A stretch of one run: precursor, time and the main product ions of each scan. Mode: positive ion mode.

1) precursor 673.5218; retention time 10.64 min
-----
670.5131 [14.2]
653.6353 [11.5]
536.4710 [12.7]
535.4675 [84.4]
497.3772 [41.5]
425.3171 [18.2]
364.3583 [17.1]
338.2375 [23.4]
337.2367 [100.0]
299.2560 [20.0]
285.2549 [10.6]
266.1765 [11.2]
265.1768 [57.0]
260.2500 [11.6]
243.1982 [10.5]
219.2074 [12.2]
194.1290 [14.7]
193.1476 [11.4]
193.1203 [78.7]
178.0987 [11.1]
177.0869 [55.5]
167.9922 [17.2]
-----

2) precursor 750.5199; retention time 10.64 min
-----
746.6633 [4.9]
734.5356 [12.2]
733.5294 [19.6]
711.9564 [7.5]
693.4915 [7.1]
692.4892 [58.3]
691.4838 [100.0]
607.4014 [12.1]
594.3876 [4.8]
593.3710 [11.1]
580.3622 [10.5]
579.3549 [21.0]
575.5071 [8.4]
566.3458 [13.6]
565.3436 [54.8]
467.2477 [5.7]
453.2220 [11.3]
439.2086 [6.5]
377.1946 [5.6]
255.2070 [4.9]
250.1171 [4.2]
197.1517 [4.4]
-----

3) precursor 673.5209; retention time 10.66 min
-----
671.4752 [22.0]
669.9490 [16.2]
656.4257 [15.7]
655.3886 [24.1]
536.4832 [25.6]
535.5620 [18.7]
535.4724 [100.0]
509.4804 [16.9]
498.3734 [24.8]
497.3769 [43.1]
491.3390 [16.9]
425.3289 [26.1]
419.2235 [17.1]
390.3696 [28.0]
337.2402 [69.1]
300.2881 [19.8]
291.1399 [15.5]
265.2570 [15.9]
265.1726 [41.4]
264.2697 [19.9]
178.0905 [25.0]
177.0888 [36.9]
-----

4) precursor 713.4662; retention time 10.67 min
-----
713.4675 [100.0]
694.4860 [2.7]
693.5671 [2.0]
693.4918 [6.8]
692.4956 [6.2]
656.3942 [4.1]
655.3800 [5.0]
643.4729 [2.2]
581.3727 [3.7]
573.4935 [2.3]
566.3333 [2.5]
455.3638 [2.6]
401.2769 [2.5]
363.1701 [2.8]
357.3428 [3.1]
312.2432 [2.0]
284.1269 [2.1]
282.2736 [1.9]
257.0667 [2.7]
225.1002 [2.6]
215.1794 [2.1]
197.0857 [2.2]
-----

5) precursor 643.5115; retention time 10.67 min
-----
641.5625 [14.7]
641.4716 [9.9]
576.3751 [9.9]
530.2152 [16.1]
499.3934 [13.6]
498.3857 [13.8]
497.3853 [36.1]
364.3530 [11.1]
361.3188 [9.5]
358.3067 [9.4]
353.2762 [9.0]
339.3367 [10.3]
338.2372 [34.2]
337.2336 [99.6]
323.2720 [10.6]
287.1427 [12.0]
253.1793 [12.8]
208.9823 [10.0]
194.1266 [12.7]
193.1214 [57.8]
191.1006 [12.3]
177.0886 [100.0]
-----

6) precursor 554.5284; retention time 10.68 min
-----
554.5305 [100.0]
552.5557 [8.6]
551.6334 [8.9]
551.4240 [7.0]
433.4411 [6.2]
414.1888 [6.8]
390.1887 [7.1]
372.3220 [8.8]
348.2653 [6.6]
344.9528 [5.8]
342.2758 [7.2]
327.2991 [5.3]
293.2088 [5.3]
289.2839 [5.7]
281.1575 [5.9]
271.1133 [6.1]
259.2481 [6.0]
249.0830 [8.2]
247.1857 [5.4]
243.0990 [7.6]
215.0594 [8.5]
211.1056 [5.8]
-----

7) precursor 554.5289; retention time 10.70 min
-----
554.5295 [100.0]
552.5529 [7.6]
508.4070 [4.6]
484.4616 [3.8]
443.4024 [5.7]
414.3738 [7.2]
400.3536 [3.5]
390.1878 [3.9]
341.2784 [3.9]
336.3276 [3.8]
316.2536 [4.6]
299.0593 [3.9]
284.2949 [3.6]
282.2487 [5.7]
268.2662 [3.6]
266.9998 [5.3]
239.1418 [4.7]
226.2157 [5.1]
218.1576 [3.8]
214.0070 [4.3]
191.1855 [3.9]
168.0157 [3.9]
-----

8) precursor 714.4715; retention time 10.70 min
-----
714.4703 [100.0]
712.5295 [3.3]
711.5200 [3.6]
656.3957 [3.9]
655.3899 [10.4]
600.4363 [3.3]
529.2567 [5.4]
521.4375 [3.4]
469.2868 [4.0]
441.3590 [3.3]
383.3113 [3.5]
329.3211 [4.0]
292.1463 [3.6]
282.2368 [3.3]
256.9950 [3.4]
245.1647 [4.2]
223.0820 [5.9]
213.0551 [3.3]
212.0620 [3.6]
209.1291 [4.4]
197.1159 [3.9]
187.0758 [3.8]
-----

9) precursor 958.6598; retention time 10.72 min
-----
958.6525 [100.0]
956.7400 [4.6]
956.6332 [25.3]
955.7564 [7.2]
955.6302 [7.3]
955.0846 [4.4]
899.6476 [5.4]
898.6342 [9.2]
564.2448 [4.7]
520.1917 [5.4]
487.3148 [6.1]
453.2353 [3.8]
407.1825 [9.8]
406.1909 [6.0]
394.1219 [3.9]
360.1719 [4.7]
350.1694 [3.9]
325.1770 [5.2]
323.2747 [5.0]
320.0795 [4.1]
315.1878 [4.7]
307.2650 [6.5]
-----

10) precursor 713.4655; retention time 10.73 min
-----
713.4631 [100.0]
693.5018 [8.1]
692.4876 [4.5]
692.4385 [3.4]
656.3940 [3.6]
655.4017 [5.5]
584.2942 [3.6]
580.3621 [3.1]
566.3499 [6.1]
531.3754 [4.5]
529.2491 [3.7]
488.3581 [3.8]
481.4009 [3.2]
421.3549 [3.1]
417.3537 [3.8]
339.1401 [3.4]
261.1316 [3.2]
255.1026 [4.7]
248.1117 [4.2]
238.0889 [3.2]
203.1822 [3.3]
188.1527 [4.0]
-----

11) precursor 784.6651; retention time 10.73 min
-----
782.9904 [1.5]
782.6986 [1.4]
782.5485 [1.9]
781.1640 [1.5]
739.5065 [1.4]
619.2961 [3.0]
564.2386 [5.6]
563.2295 [4.7]
444.2735 [2.0]
395.1823 [1.6]
337.3289 [1.8]
336.3239 [1.4]
311.2801 [2.6]
310.2832 [28.7]
309.2788 [100.0]
307.1068 [1.6]
264.1187 [1.4]
259.2391 [1.4]
244.1588 [1.7]
227.1906 [1.6]
221.2260 [2.2]
219.1734 [1.9]
-----

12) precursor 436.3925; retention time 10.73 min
-----
436.3946 [100.0]
434.4329 [3.9]
434.3835 [9.5]
434.2461 [1.8]
389.4278 [4.3]
367.1649 [1.7]
365.0935 [3.2]
353.3517 [2.8]
352.3576 [4.2]
352.2856 [4.7]
350.2732 [3.8]
337.2823 [5.7]
324.1727 [3.3]
281.2162 [4.3]
269.2300 [6.3]
256.2626 [4.1]
232.9489 [7.6]
211.1421 [6.5]
201.1514 [4.6]
-----

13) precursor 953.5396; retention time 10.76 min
-----
823.4023 [3.8]
768.3486 [3.8]
733.4192 [10.2]
732.4165 [30.6]
731.4161 [56.4]
711.2743 [11.8]
676.3577 [22.0]
675.3517 [60.7]
621.2987 [3.8]
620.2908 [16.1]
619.2917 [67.1]
566.2540 [4.0]
565.2421 [5.9]
564.2281 [44.9]
563.2280 [100.0]
528.3040 [3.4]
527.3096 [4.2]
471.2387 [9.5]
416.1730 [6.6]
415.1765 [13.5]
406.1898 [9.5]
186.1245 [3.8]
-----

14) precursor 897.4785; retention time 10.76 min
-----
894.7407 [3.9]
893.7155 [5.2]
767.3338 [8.0]
731.4261 [5.3]
711.2790 [12.0]
677.3713 [4.8]
676.3578 [22.5]
675.3511 [56.2]
621.2862 [5.6]
620.2960 [16.7]
619.2880 [100.0]
565.2366 [6.2]
564.2290 [30.0]
563.2274 [96.7]
513.2457 [5.5]
471.2376 [9.1]
415.1734 [8.6]
397.4261 [4.0]
277.2124 [3.8]
267.1202 [3.8]
219.1729 [5.1]
197.1412 [3.8]
-----

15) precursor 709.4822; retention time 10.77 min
-----
707.5248 [24.9]
706.5295 [56.9]
692.4837 [61.3]
691.4897 [100.0]
594.4048 [24.8]
581.2903 [14.6]
580.3673 [33.9]
579.3658 [30.4]
566.3566 [26.5]
565.3414 [47.4]
453.2205 [20.5]
429.2338 [14.2]
396.4218 [21.3]
337.1524 [14.9]
327.0850 [19.3]
271.2440 [15.0]
267.0925 [16.8]
265.0824 [36.4]
262.1550 [14.9]
253.0848 [22.6]
235.1728 [14.5]
195.1169 [15.1]
-----

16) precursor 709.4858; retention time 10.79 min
-----
707.5347 [9.0]
706.6425 [7.4]
706.5195 [15.5]
693.4900 [11.0]
692.4916 [36.6]
691.4855 [100.0]
594.3994 [9.1]
583.2878 [5.5]
581.3694 [7.3]
581.2933 [12.6]
580.3612 [17.9]
579.3701 [25.9]
566.3434 [17.9]
565.3502 [33.4]
537.3074 [9.4]
455.2325 [8.3]
454.2217 [5.1]
453.2202 [22.0]
439.1999 [13.8]
327.0744 [10.8]
279.0993 [7.4]
265.0870 [6.0]
-----

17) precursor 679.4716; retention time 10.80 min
-----
679.4636 [18.2]
677.3720 [13.6]
597.9486 [17.1]
593.4065 [13.8]
536.4744 [54.7]
535.4704 [100.0]
509.3608 [13.6]
451.2692 [14.4]
397.3472 [17.5]
384.1449 [16.5]
383.1327 [24.3]
335.1623 [15.6]
299.2830 [15.3]
267.0945 [17.2]
252.1176 [13.6]
251.1049 [15.0]
246.9293 [14.5]
243.2049 [17.1]
237.2246 [19.5]
221.0935 [21.5]
215.1780 [14.1]
201.1636 [14.0]
-----

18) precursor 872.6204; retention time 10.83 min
-----
872.6198 [100.0]
870.6099 [11.8]
869.6217 [5.7]
814.6011 [2.5]
813.6031 [4.4]
812.6101 [9.1]
810.5922 [2.3]
761.4913 [2.0]
595.2604 [2.1]
590.4651 [2.4]
423.4397 [2.2]
422.4349 [4.2]
395.2412 [3.2]
365.1236 [3.8]
362.1557 [7.1]
316.1635 [2.7]
309.2783 [2.7]
308.1178 [2.1]
279.0847 [2.4]
267.2328 [2.3]
237.0756 [2.4]
223.2088 [2.4]
-----

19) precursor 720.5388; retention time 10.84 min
-----
720.5395 [100.0]
706.4963 [8.8]
705.5001 [39.8]
704.6932 [4.1]
704.4785 [5.0]
703.4779 [7.6]
688.4770 [3.7]
610.4109 [5.6]
609.4188 [9.5]
608.4154 [32.4]
593.3749 [5.8]
580.3565 [8.5]
579.3538 [22.1]
549.4767 [4.8]
548.3928 [11.7]
496.2923 [15.6]
454.2160 [5.5]
453.2177 [8.4]
452.2991 [5.7]
437.2865 [4.7]
409.2388 [4.6]
324.1421 [8.3]
-----

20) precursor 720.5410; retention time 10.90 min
-----
720.5368 [77.5]
717.5469 [6.9]
707.5068 [11.7]
706.4905 [44.3]
705.4964 [100.0]
703.4924 [9.5]
609.4237 [12.3]
608.4134 [56.5]
603.5345 [7.0]
580.3613 [20.2]
579.3573 [50.8]
577.3333 [7.3]
549.4935 [9.3]
454.2202 [10.0]
453.2380 [9.2]
327.0817 [7.1]
311.1420 [6.8]
278.0692 [6.9]
262.1478 [9.6]
260.1244 [7.0]
216.1359 [10.2]
191.1419 [12.7]
-----

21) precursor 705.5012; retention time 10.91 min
-----
705.4944 [66.9]
703.5546 [14.5]
703.4715 [22.1]
703.4089 [10.3]
702.4785 [12.9]
692.4976 [13.3]
691.4792 [66.4]
593.3669 [18.4]
581.3733 [8.9]
580.3632 [15.4]
579.3563 [66.1]
565.3404 [28.6]
538.1943 [7.3]
454.2259 [13.0]
453.2177 [100.0]
439.2049 [11.1]
423.1745 [9.1]
420.2742 [7.5]
355.0764 [7.9]
327.0756 [38.6]
211.1344 [8.3]
177.1650 [9.3]
-----

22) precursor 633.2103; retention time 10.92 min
-----
633.2093 [30.6]
631.4842 [11.3]
630.4820 [9.5]
468.2185 [9.2]
467.2331 [20.7]
466.2241 [100.0]
411.1595 [13.9]
410.1603 [37.7]
397.1480 [13.3]
396.1465 [58.3]
356.1075 [14.0]
355.1069 [7.4]
354.0992 [90.0]
341.0827 [7.9]
340.0828 [40.6]
259.1598 [13.5]
244.1702 [9.0]
230.1591 [11.8]
229.1562 [31.6]
187.1104 [11.6]
173.1359 [8.4]
173.0946 [9.5]
-----

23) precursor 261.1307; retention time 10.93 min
-----
246.1600 [76.7]
219.1223 [100.0]
203.1141 [55.6]
190.0986 [87.9]
186.1069 [97.9]
174.8622 [76.7]
-----

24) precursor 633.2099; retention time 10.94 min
-----
633.2007 [35.2]
631.4968 [33.6]
466.2259 [100.0]
410.1635 [33.6]
401.3231 [13.9]
396.1685 [25.0]
396.1406 [26.1]
378.3657 [14.8]
360.1763 [13.2]
357.0621 [11.5]
355.0988 [23.1]
354.0945 [19.8]
302.2579 [13.6]
299.2374 [11.8]
295.0848 [14.3]
248.1417 [12.8]
246.1397 [23.9]
245.1321 [18.5]
244.1799 [19.8]
203.0934 [15.4]
186.1483 [13.9]
177.1573 [12.9]
-----

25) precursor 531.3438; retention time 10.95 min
-----
529.4276 [6.5]
528.4427 [4.5]
516.3237 [3.6]
514.3361 [4.2]
489.4104 [3.2]
469.2653 [5.2]
452.2659 [3.0]
434.2359 [10.2]
433.2406 [38.5]
432.2408 [100.0]
407.2470 [5.3]
406.2364 [5.1]
405.2446 [12.0]
404.2453 [71.7]
391.3542 [2.9]
384.3206 [3.8]
373.3104 [3.5]
285.2648 [3.0]
283.2467 [3.8]
257.2103 [3.5]
219.1726 [3.0]
167.9889 [7.6]
-----

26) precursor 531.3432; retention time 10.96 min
-----
528.4737 [9.2]
516.4626 [8.8]
474.2089 [7.3]
462.4687 [10.9]
451.2262 [6.7]
440.3890 [8.0]
434.2392 [11.6]
433.2387 [24.5]
432.2375 [100.0]
431.4280 [6.7]
431.2428 [7.1]
428.4250 [7.3]
406.2324 [6.9]
405.2461 [39.0]
404.2467 [69.5]
372.2687 [10.2]
340.0716 [10.5]
311.3256 [11.6]
275.0931 [8.3]
266.2437 [8.9]
215.0853 [9.7]
167.9924 [9.7]
-----

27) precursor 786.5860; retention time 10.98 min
-----
786.5837 [100.0]
784.5752 [16.8]
783.6201 [3.3]
783.5660 [5.6]
727.4865 [6.9]
715.5880 [2.6]
700.5472 [2.4]
675.4604 [4.7]
674.4619 [3.1]
672.4370 [5.9]
620.5261 [2.4]
445.1906 [2.5]
433.3291 [2.5]
424.2697 [2.5]
353.1159 [2.6]
309.2766 [8.4]
307.2560 [3.8]
290.1400 [2.7]
281.1025 [5.7]
277.1547 [2.6]
229.1445 [2.6]
184.0755 [2.7]
-----

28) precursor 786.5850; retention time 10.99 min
-----
786.5857 [100.0]
784.5717 [12.8]
783.5717 [5.7]
783.2170 [2.1]
727.4735 [4.4]
705.5053 [2.6]
675.4699 [2.6]
674.4630 [4.4]
672.4533 [3.0]
669.4124 [2.1]
607.3887 [2.3]
523.4832 [2.3]
337.1513 [4.5]
319.1469 [2.5]
309.2803 [5.4]
307.2636 [2.8]
282.1028 [4.4]
270.2811 [2.1]
247.1494 [2.6]
193.1308 [2.1]
185.0750 [2.0]
184.0734 [2.5]
-----

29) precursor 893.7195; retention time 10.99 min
-----
893.7177 [100.0]
891.6912 [7.7]
891.6432 [7.0]
891.5328 [5.9]
891.4587 [10.0]
890.6872 [5.1]
890.5609 [5.6]
814.5444 [6.4]
614.4941 [6.3]
599.5236 [5.1]
598.5029 [5.2]
597.4807 [5.9]
578.5157 [5.1]
574.4869 [5.2]
310.2819 [8.1]
309.2767 [10.9]
285.2134 [6.0]
279.2283 [5.3]
263.2361 [6.0]
261.2285 [7.3]
198.1311 [5.6]
183.1366 [11.8]
-----

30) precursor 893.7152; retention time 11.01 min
-----
893.7206 [100.0]
892.0750 [5.7]
891.6778 [12.5]
891.4634 [8.2]
677.8828 [4.8]
665.4456 [6.7]
613.4779 [10.9]
599.4925 [9.0]
597.4861 [6.3]
590.3657 [4.9]
575.5004 [4.6]
426.2804 [4.9]
409.1660 [4.6]
374.2817 [5.0]
319.2323 [5.4]
309.2785 [13.1]
299.2669 [6.3]
291.1709 [6.5]
251.2462 [5.1]
229.1907 [4.6]
219.1760 [7.3]
191.1157 [5.4]
-----

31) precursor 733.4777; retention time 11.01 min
-----
733.4784 [100.0]
731.5812 [8.6]
731.4745 [14.6]
730.4949 [5.5]
729.4956 [7.2]
701.4579 [13.5]
651.5273 [12.2]
607.3895 [8.6]
593.3840 [8.3]
591.5317 [14.8]
522.3988 [9.1]
521.3975 [16.9]
467.2286 [7.3]
409.2664 [7.4]
392.2605 [9.1]
391.2593 [41.2]
363.2557 [6.2]
362.3400 [6.2]
297.1444 [6.1]
279.1343 [17.1]
233.1295 [9.3]
217.1096 [7.1]
-----

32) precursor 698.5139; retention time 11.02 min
-----
696.6346 [15.1]
696.5375 [16.9]
684.4280 [35.0]
683.4252 [82.2]
536.4532 [13.0]
479.2252 [13.4]
363.3028 [25.4]
327.0735 [18.0]
323.1930 [21.8]
311.2902 [16.5]
299.0850 [14.0]
297.2926 [12.8]
275.1512 [17.2]
271.1070 [26.6]
266.1217 [13.4]
252.1190 [17.4]
225.1130 [18.2]
215.0448 [50.2]
207.1474 [14.8]
191.1418 [100.0]
187.1505 [19.9]
173.1295 [16.0]
-----

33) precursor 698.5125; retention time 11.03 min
-----
684.4229 [44.0]
683.4251 [100.0]
595.4469 [16.7]
579.3655 [27.5]
558.2850 [44.0]
557.4460 [17.4]
557.2795 [61.7]
532.4335 [16.7]
479.2413 [22.8]
309.0902 [30.7]
289.2286 [39.6]
272.1150 [17.2]
271.1423 [16.9]
271.1116 [47.0]
270.1240 [21.1]
266.2019 [19.4]
215.1840 [19.9]
215.0446 [20.1]
207.1500 [18.6]
191.1743 [18.7]
191.1423 [59.7]
185.1284 [19.7]
-----

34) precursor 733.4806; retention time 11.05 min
-----
733.4783 [100.0]
731.6443 [2.6]
731.4722 [7.0]
730.4955 [3.0]
729.4920 [6.0]
717.4152 [3.0]
704.4814 [2.8]
701.4547 [6.2]
608.3828 [3.0]
607.4018 [2.7]
593.3704 [4.0]
592.5339 [3.1]
577.5202 [4.0]
564.4658 [2.4]
564.3752 [3.1]
467.2326 [3.9]
453.2157 [2.8]
448.2328 [2.5]
392.2738 [3.4]
391.2607 [4.6]
279.1353 [4.5]
194.1604 [2.7]
-----

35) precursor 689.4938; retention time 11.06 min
-----
689.4981 [100.0]
687.5656 [16.9]
687.4745 [4.4]
660.4911 [4.5]
660.4481 [8.3]
659.4469 [22.2]
580.3490 [4.2]
579.3641 [5.4]
578.3720 [9.8]
577.3724 [25.9]
565.3427 [14.7]
563.4612 [4.8]
546.4533 [6.8]
524.4846 [6.4]
523.4761 [12.5]
465.2406 [9.0]
453.2148 [12.0]
378.2950 [5.5]
353.1168 [4.1]
242.0738 [9.8]
241.0681 [9.9]
213.0546 [10.5]
-----

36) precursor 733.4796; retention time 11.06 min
-----
733.4799 [100.0]
731.5170 [3.0]
731.4662 [6.3]
730.5756 [5.8]
730.5452 [5.4]
730.5018 [7.9]
729.4832 [12.0]
701.4531 [3.8]
607.3956 [4.9]
594.3773 [5.4]
593.3752 [7.5]
591.5363 [7.2]
498.2848 [2.9]
453.2327 [3.0]
435.2373 [4.2]
429.2845 [4.3]
339.0074 [4.6]
321.2377 [3.8]
271.2106 [2.9]
265.0731 [3.5]
239.2362 [3.7]
239.0264 [2.8]
-----

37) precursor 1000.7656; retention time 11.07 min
-----
1000.7646 [8.5]
721.5182 [1.6]
670.9749 [2.3]
615.4503 [2.2]
592.3906 [1.7]
439.3456 [4.4]
429.0863 [1.4]
396.3253 [1.4]
393.1703 [1.5]
352.2891 [1.8]
351.2931 [4.2]
334.2782 [2.0]
309.2728 [2.3]
308.2654 [22.5]
307.2629 [100.0]
299.0577 [1.4]
289.2609 [1.6]
271.2510 [3.1]
267.1904 [1.5]
255.1390 [1.4]
251.2050 [1.4]
191.1775 [1.5]
-----

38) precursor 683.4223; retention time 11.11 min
-----
683.4185 [39.5]
681.6167 [22.6]
681.5317 [41.1]
605.3711 [85.2]
580.3673 [24.6]
579.3491 [36.3]
563.4916 [34.1]
558.2903 [30.1]
557.2787 [100.0]
523.4686 [24.6]
479.2381 [34.1]
454.2249 [21.7]
453.2217 [85.3]
432.1402 [20.5]
431.1387 [61.1]
353.0920 [33.6]
351.3015 [19.6]
348.2653 [22.4]
327.0808 [23.1]
325.1482 [23.1]
300.2546 [20.4]
218.0534 [19.1]
-----

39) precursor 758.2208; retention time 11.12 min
-----
503.1047 [9.0]
429.0869 [23.2]
417.0342 [11.4]
416.0376 [18.8]
415.0358 [51.2]
361.0249 [12.2]
360.0282 [17.9]
359.0283 [74.3]
356.0690 [14.2]
355.0696 [44.1]
344.9770 [11.5]
342.0189 [9.8]
341.0181 [27.8]
301.0594 [18.3]
300.0619 [26.0]
299.0615 [100.0]
285.0102 [9.6]
282.0505 [11.5]
281.0508 [40.8]
239.0940 [32.5]
225.0428 [23.7]
221.0834 [13.7]
-----

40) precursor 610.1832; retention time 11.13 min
-----
419.9990 [8.2]
418.9922 [28.1]
416.0491 [8.6]
415.0363 [13.8]
401.9848 [14.5]
400.9857 [18.0]
359.0241 [11.9]
357.0641 [20.3]
356.0712 [34.8]
355.0700 [100.0]
300.0642 [16.3]
299.0598 [54.7]
287.0059 [11.1]
286.0092 [16.6]
285.0089 [57.3]
281.0501 [17.9]
268.9774 [16.4]
267.9994 [8.6]
267.0001 [10.3]
240.0911 [10.9]
239.0947 [74.3]
225.0418 [16.3]
-----

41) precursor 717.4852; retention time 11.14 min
-----
717.4902 [100.0]
715.6156 [7.4]
713.4637 [4.9]
705.4926 [17.7]
704.4870 [5.3]
703.5064 [5.5]
685.4432 [8.6]
673.4699 [5.2]
672.4390 [14.7]
579.3580 [10.4]
479.3238 [4.9]
476.9994 [6.6]
459.3118 [4.5]
438.2003 [4.8]
376.1626 [7.2]
317.2173 [5.3]
272.1080 [6.2]
271.1086 [5.6]
266.2817 [5.3]
255.0844 [8.5]
220.0093 [4.8]
215.0420 [15.0]
-----

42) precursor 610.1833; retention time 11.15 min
-----
418.9947 [22.5]
415.0362 [10.7]
402.9829 [7.2]
400.9846 [16.8]
357.0695 [21.5]
356.0690 [48.3]
355.0697 [100.0]
344.9773 [7.0]
303.0218 [7.4]
301.0608 [8.3]
300.0633 [17.0]
299.0619 [52.2]
287.0069 [7.3]
286.0103 [12.9]
285.0091 [47.3]
281.0480 [12.2]
268.9767 [8.1]
266.9972 [14.8]
240.1003 [7.3]
239.0950 [41.7]
225.0455 [6.6]
221.0850 [13.6]
-----

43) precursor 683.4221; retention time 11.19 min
-----
683.4231 [69.7]
680.4630 [13.4]
606.3782 [26.3]
605.3730 [100.0]
581.3599 [23.8]
580.3613 [42.4]
579.3621 [90.2]
558.2753 [36.7]
557.2799 [68.8]
546.4626 [9.4]
545.4507 [9.8]
523.4708 [17.6]
481.2455 [9.3]
480.2366 [37.3]
479.2325 [84.9]
454.2195 [29.5]
453.2205 [96.6]
431.1440 [23.6]
354.0981 [9.5]
353.0914 [39.5]
328.0865 [11.8]
327.0761 [33.7]
-----

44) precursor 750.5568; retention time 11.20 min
-----
733.5340 [26.6]
707.5038 [23.4]
706.5005 [24.9]
705.5024 [100.0]
693.4825 [10.4]
692.4796 [12.8]
609.3979 [9.0]
594.3693 [15.8]
593.3621 [8.8]
580.3555 [16.8]
579.3542 [47.1]
497.2314 [12.1]
477.0029 [9.1]
467.2260 [15.7]
454.3862 [10.4]
454.2213 [17.0]
339.2933 [12.5]
327.0828 [14.4]
305.0901 [13.1]
266.9519 [9.5]
233.1259 [9.2]
228.1476 [8.6]
-----

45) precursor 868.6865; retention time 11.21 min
-----
865.6219 [2.5]
865.1049 [2.1]
864.6124 [1.3]
746.5502 [1.1]
744.4073 [1.6]
742.4232 [1.2]
711.6271 [1.2]
704.5003 [1.2]
593.2712 [1.3]
553.9940 [1.2]
447.0368 [1.1]
439.3479 [1.4]
351.2901 [3.7]
335.8819 [1.2]
308.2665 [21.0]
307.2618 [100.0]
253.1830 [1.1]
245.1916 [1.2]
237.1743 [1.6]
234.0933 [1.6]
205.1620 [1.1]
175.1546 [2.3]
-----

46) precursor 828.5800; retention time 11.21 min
-----
795.0290 [14.7]
707.5270 [14.6]
706.4991 [68.7]
705.4992 [100.0]
705.4047 [20.6]
704.4976 [17.4]
703.4720 [17.6]
671.8763 [15.2]
659.3082 [16.4]
594.4136 [13.2]
579.3524 [58.8]
574.5082 [15.2]
571.4659 [16.1]
536.1506 [15.1]
534.3948 [13.2]
480.2364 [16.1]
412.1775 [13.2]
381.1235 [13.6]
344.1351 [17.2]
341.1699 [14.9]
309.1325 [14.4]
189.0747 [16.6]
-----

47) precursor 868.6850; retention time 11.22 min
-----
868.6763 [2.5]
865.6769 [1.1]
865.0939 [1.5]
351.2877 [2.1]
309.2695 [2.1]
308.2671 [17.7]
307.2624 [100.0]
289.2538 [2.0]
-----

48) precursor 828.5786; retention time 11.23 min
-----
826.4822 [16.6]
825.9702 [13.9]
769.6486 [13.6]
747.3884 [14.9]
746.3894 [11.5]
731.5485 [14.1]
707.5068 [11.4]
706.5016 [35.1]
705.4943 [100.0]
703.4728 [15.4]
605.3835 [13.6]
580.3547 [42.0]
579.3591 [43.3]
544.3975 [11.3]
453.2283 [17.9]
440.2042 [11.4]
401.1211 [13.2]
299.0674 [13.6]
292.0779 [12.4]
267.0581 [10.7]
213.0418 [11.4]
211.1500 [14.6]
-----

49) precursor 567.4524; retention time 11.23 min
-----
565.5466 [4.6]
565.5083 [5.5]
565.4696 [9.0]
564.5081 [11.2]
548.5473 [4.5]
525.4419 [6.1]
521.4742 [5.3]
483.4102 [4.4]
441.3255 [5.3]
327.3148 [9.8]
316.2654 [7.5]
315.0788 [6.5]
310.3153 [7.8]
299.2733 [11.3]
298.2617 [5.7]
287.2346 [8.6]
249.0846 [18.5]
232.0820 [11.8]
231.0781 [100.0]
191.0340 [9.2]
175.0142 [57.9]
173.8880 [4.0]
-----

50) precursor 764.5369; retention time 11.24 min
-----
764.5424 [3.7]
727.4819 [7.8]
707.5008 [8.3]
706.5024 [54.2]
705.5000 [100.0]
705.4033 [3.2]
703.4986 [3.1]
619.3883 [2.6]
581.3677 [3.0]
580.3650 [24.3]
579.3566 [44.4]
576.5008 [1.8]
565.3635 [2.3]
454.2162 [8.0]
453.2169 [18.1]
439.2068 [2.9]
391.2019 [2.0]
327.0806 [3.4]
305.1002 [2.0]
279.0941 [2.2]
231.2068 [2.0]
205.1906 [1.8]
-----

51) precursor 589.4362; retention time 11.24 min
-----
589.4315 [91.6]
564.4304 [8.5]
519.4324 [10.4]
505.3176 [11.0]
468.2810 [9.7]
467.3187 [11.3]
449.2771 [100.0]
449.2315 [8.8]
425.3297 [10.7]
420.3561 [8.4]
373.2050 [11.7]
367.1820 [11.9]
311.2906 [10.1]
310.3048 [15.1]
310.1293 [8.1]
309.1207 [18.2]
308.2909 [10.7]
283.2718 [22.9]
255.0800 [11.1]
203.1434 [10.6]
185.0070 [11.2]
173.0061 [8.4]
-----

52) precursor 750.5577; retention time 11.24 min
-----
748.5156 [19.9]
747.6000 [6.1]
747.4703 [12.9]
733.5222 [9.5]
706.5012 [26.9]
705.5010 [100.0]
607.4126 [7.6]
593.3715 [6.8]
580.3500 [12.0]
579.3501 [20.7]
552.0193 [7.2]
467.2294 [15.0]
459.2550 [6.8]
454.2229 [14.5]
453.2204 [12.6]
421.1569 [7.5]
389.1743 [6.6]
328.0968 [6.3]
327.0769 [6.6]
313.2802 [7.0]
305.0917 [7.7]
233.1092 [11.0]
-----

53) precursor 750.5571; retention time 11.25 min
-----
748.5727 [13.5]
747.5793 [15.5]
747.4745 [8.0]
746.6397 [8.2]
733.5211 [14.5]
707.5031 [8.5]
706.5041 [33.3]
705.4971 [100.0]
607.3806 [15.0]
595.3783 [9.1]
581.3670 [8.6]
580.3611 [28.8]
579.3627 [46.9]
547.3049 [9.6]
468.2264 [8.2]
453.2153 [12.3]
449.3394 [11.9]
381.3778 [7.8]
345.1497 [7.2]
327.0607 [8.6]
287.2064 [8.2]
285.2233 [8.3]
-----

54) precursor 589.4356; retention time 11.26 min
-----
589.4402 [58.5]
587.5067 [15.9]
586.5552 [10.9]
586.5022 [13.6]
585.4417 [8.3]
572.4891 [14.4]
533.4990 [10.5]
450.2846 [33.5]
449.2770 [100.0]
425.3073 [15.0]
421.3523 [8.3]
394.2169 [8.4]
384.2416 [12.2]
363.1738 [8.4]
327.1344 [10.8]
326.3068 [8.7]
309.1245 [9.2]
259.0762 [11.4]
253.0585 [10.8]
251.1306 [10.6]
228.1186 [17.8]
207.0627 [15.1]
-----

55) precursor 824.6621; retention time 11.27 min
-----
822.6592 [3.5]
746.3958 [2.4]
707.3717 [2.4]
706.4921 [3.8]
705.5001 [8.7]
698.4105 [2.7]
638.2858 [2.3]
584.4969 [3.2]
579.3656 [8.1]
573.3965 [2.5]
371.2551 [2.8]
351.2982 [2.9]
349.2743 [2.7]
328.2069 [2.4]
309.2605 [3.4]
308.2665 [28.2]
307.2634 [100.0]
306.2597 [3.4]
305.2383 [3.8]
256.0784 [2.6]
245.1354 [2.8]
201.1302 [2.5]
-----

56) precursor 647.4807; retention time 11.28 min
-----
373.2462 [12.6]
319.1652 [14.4]
315.1969 [14.3]
309.2794 [14.1]
293.1555 [12.8]
265.1260 [17.2]
253.1242 [22.4]
251.1046 [48.2]
247.1997 [13.5]
235.0835 [13.4]
233.0951 [12.5]
227.1102 [47.2]
226.0963 [41.2]
225.0878 [100.0]
224.0806 [24.9]
215.1796 [27.8]
203.1734 [15.6]
197.0935 [16.4]
197.0570 [13.3]
189.1644 [37.8]
187.0743 [42.7]
185.1382 [22.9]
-----

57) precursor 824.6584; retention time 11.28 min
-----
824.6670 [1.8]
821.5861 [1.8]
775.6476 [1.7]
767.5054 [1.4]
706.5120 [6.0]
705.4989 [6.1]
579.3737 [3.3]
569.5352 [1.5]
554.3613 [1.4]
509.4422 [1.4]
453.2177 [1.4]
395.3155 [1.8]
309.2726 [5.7]
308.2677 [18.8]
307.2620 [100.0]
289.2556 [2.4]
287.2450 [1.9]
263.2343 [2.4]
251.1944 [1.5]
246.2298 [1.5]
195.1332 [1.6]
189.1147 [1.4]
-----

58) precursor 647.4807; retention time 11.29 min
-----
647.4789 [10.2]
578.4206 [7.5]
364.3566 [9.0]
291.1335 [10.3]
273.1302 [8.5]
265.1213 [10.7]
252.1076 [9.0]
251.1077 [33.1]
239.1080 [14.8]
227.1059 [50.4]
226.0956 [13.3]
225.0901 [100.0]
223.0706 [8.4]
211.1096 [7.1]
211.0770 [14.3]
209.0943 [7.5]
207.0806 [7.6]
203.1744 [7.5]
194.0690 [6.5]
189.1600 [9.0]
187.0744 [23.5]
181.0628 [7.1]
-----

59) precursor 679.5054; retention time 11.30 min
-----
663.4442 [17.7]
607.3905 [52.8]
552.3301 [20.7]
551.3233 [29.3]
496.2607 [23.6]
495.2609 [40.9]
439.1981 [17.4]
336.1642 [17.4]
317.1537 [17.2]
307.1704 [20.4]
265.1201 [23.9]
264.1266 [19.1]
263.1061 [19.3]
251.1061 [100.0]
239.1055 [46.2]
226.0903 [19.1]
225.0903 [63.9]
215.0477 [22.2]
209.0962 [19.0]
201.0527 [28.9]
199.0770 [46.4]
197.0975 [22.3]
-----

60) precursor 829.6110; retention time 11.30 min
-----
829.6185 [100.0]
827.6140 [1.9]
826.4296 [1.8]
797.5806 [1.6]
717.5019 [2.1]
707.5016 [5.6]
706.4964 [8.5]
705.5050 [21.8]
678.3704 [1.6]
627.5132 [2.1]
580.3586 [4.5]
579.3519 [6.4]
555.1579 [1.9]
554.2945 [1.9]
453.2132 [1.9]
410.1105 [2.1]
309.2786 [2.1]
308.2617 [4.2]
307.2668 [9.0]
283.1820 [1.6]
280.2606 [1.9]
269.2502 [2.8]
-----

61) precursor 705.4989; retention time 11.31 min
-----
705.4975 [76.0]
703.5339 [1.6]
703.4700 [2.5]
702.5832 [2.6]
687.4366 [1.7]
607.3832 [3.2]
593.3745 [1.7]
582.3718 [1.8]
581.3637 [12.0]
580.3591 [39.6]
579.3596 [100.0]
566.3488 [1.7]
551.3328 [7.3]
503.3513 [1.7]
495.2628 [3.9]
455.2238 [2.7]
454.2219 [18.7]
453.2190 [52.9]
439.1939 [1.6]
377.1849 [2.1]
328.0812 [3.2]
327.0768 [26.6]
-----

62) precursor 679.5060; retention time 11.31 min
-----
664.4553 [12.4]
663.4524 [11.3]
609.3984 [7.1]
608.3938 [27.3]
607.3906 [58.2]
553.3342 [7.0]
552.3281 [33.7]
551.3259 [100.0]
496.2708 [22.5]
495.2635 [79.4]
440.2053 [3.6]
439.2047 [6.2]
319.1693 [3.7]
291.1328 [5.7]
271.1322 [3.8]
251.1103 [8.3]
239.1055 [7.6]
227.1090 [3.9]
225.0912 [5.3]
201.0539 [4.5]
199.0768 [6.8]
187.1463 [3.5]
-----

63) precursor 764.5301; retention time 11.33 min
-----
759.5833 [3.2]
727.4816 [9.4]
708.5129 [3.5]
707.5125 [8.1]
706.5009 [45.3]
705.4998 [100.0]
705.4143 [2.8]
665.3115 [3.6]
664.3063 [2.9]
663.4420 [3.2]
581.3685 [6.0]
580.3583 [28.1]
579.3585 [65.3]
575.5043 [3.2]
569.3541 [2.7]
551.3456 [4.1]
500.3985 [5.7]
454.2153 [9.6]
453.2160 [9.0]
327.0777 [6.8]
305.0905 [3.9]
259.2430 [2.9]
-----

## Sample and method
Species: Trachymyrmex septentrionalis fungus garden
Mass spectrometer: maXis
Extract: dichloromethane/methanol
Material: fungus garden
Method: C18 reversed phase, ESI, maXis Q-TOF
Dataset: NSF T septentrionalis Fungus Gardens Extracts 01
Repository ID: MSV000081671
